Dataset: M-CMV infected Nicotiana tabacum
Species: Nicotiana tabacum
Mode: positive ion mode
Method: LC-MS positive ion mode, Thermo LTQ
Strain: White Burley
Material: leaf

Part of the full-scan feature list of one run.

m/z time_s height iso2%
231.1 45 5.6e4 -
416.4 45 4.4e4 -
789.7 45 2.6e4 -
125.0 45 2.4e4 -
394.0 45 2.0e4 -
307.9 45 4.2e4 -
514.8 45 2.6e4 -
269.1 45 2.2e4 -
234.1 46 5.5e4 -
370.1 46 4.4e4 -
687.8 46 3.6e4 -
515.0 46 2.2e4 26
439.4 46 1.7e4 -
849.1 46 1.4e4 -
525.8 46 3.1e4 -
687.1 46 1.6e4 -
353.1 46 1.3e4 -
143.1 46 2.1e4 -
291.2 47 1.3e4 -
372.3 47 1.5e4 -
224.2 48 2.9e4 -
310.0 48 2.4e4 -
197.3 48 1.6e4 -
215.1 48 2.3e4 -
240.1 48 2.2e4 -
165.1 48 2.0e4 -
401.7 49 4.6e4 -
702.0 49 4.9e4 15
474.9 49 3.0e4 27
474.3 49 2.0e4 -
521.9 49 1.7e4 -
365.3 49 1.4e4 -
325.3 49 1.3e4 -
590.0 49 1.3e4 -
676.9 50 6.1e4 -
218.1 50 1.8e4 -
185.1 50 4.8e4 -
669.1 50 2.3e4 -
269.2 50 1.9e4 -
369.5 50 1.5e4 -
766.6 50 1.5e4 -
154.1 50 4.2e4 -
91.9 50 1.7e4 -
232.2 50 1.3e4 -
306.2 51 2.0e4 -
295.3 51 1.7e4 -
296.1 51 1.5e4 -
244.2 51 1.3e4 -
91.0 51 7.1e4 -
278.4 51 4.0e4 -
138.1 51 3.1e4 -
254.3 51 2.1e4 -
123.1 51 2.0e4 -
258.2 51 1.4e4 -
265.3 51 1.4e4 -
303.5 51 1.4e4 -
133.0 52 6.4e4 -
182.1 52 5.9e4 -
190.1 52 4.8e4 -
206.2 52 4.7e4 -
584.0 52 2.4e4 -
684.1 52 2.0e4 24
162.1 52 5.4e4 -
267.2 52 4.1e4 -
248.0 52 3.3e4 -
264.2 52 3.3e4 -
445.1 52 1.4e4 -
325.1 52 1.9e4 -
249.1 52 1.7e4 -
271.6 52 1.6e4 -
320.0 52 1.5e4 -
419.9 52 1.4e4 -
167.1 53 4.5e4 -
472.7 53 3.6e4 -
285.3 53 2.3e4 -
456.8 53 1.6e4 -
257.2 53 1.4e4 -
472.8 53 4.0e4 -
101.0 53 3.3e4 -
236.1 53 1.9e4 -
157.0 53 5.2e4 -
436.9 53 2.6e4 -
245.2 54 1.8e4 -
472.1 54 1.7e4 -
214.2 54 1.4e4 -
161.1 54 4.1e4 -
192.1 54 2.4e4 -
369.0 55 1.9e4 -
610.2 55 1.8e4 -
456.2 55 1.3e4 -
209.0 55 4.7e4 -
270.1 55 2.3e4 -
684.2 55 1.9e4 -
522.1 55 1.7e4 -
307.1 55 1.4e4 -
413.8 56 4.0e4 -
196.0 56 3.2e4 -
287.1 56 4.5e4 -
132.1 56 3.8e4 -
284.2 56 1.7e4 -
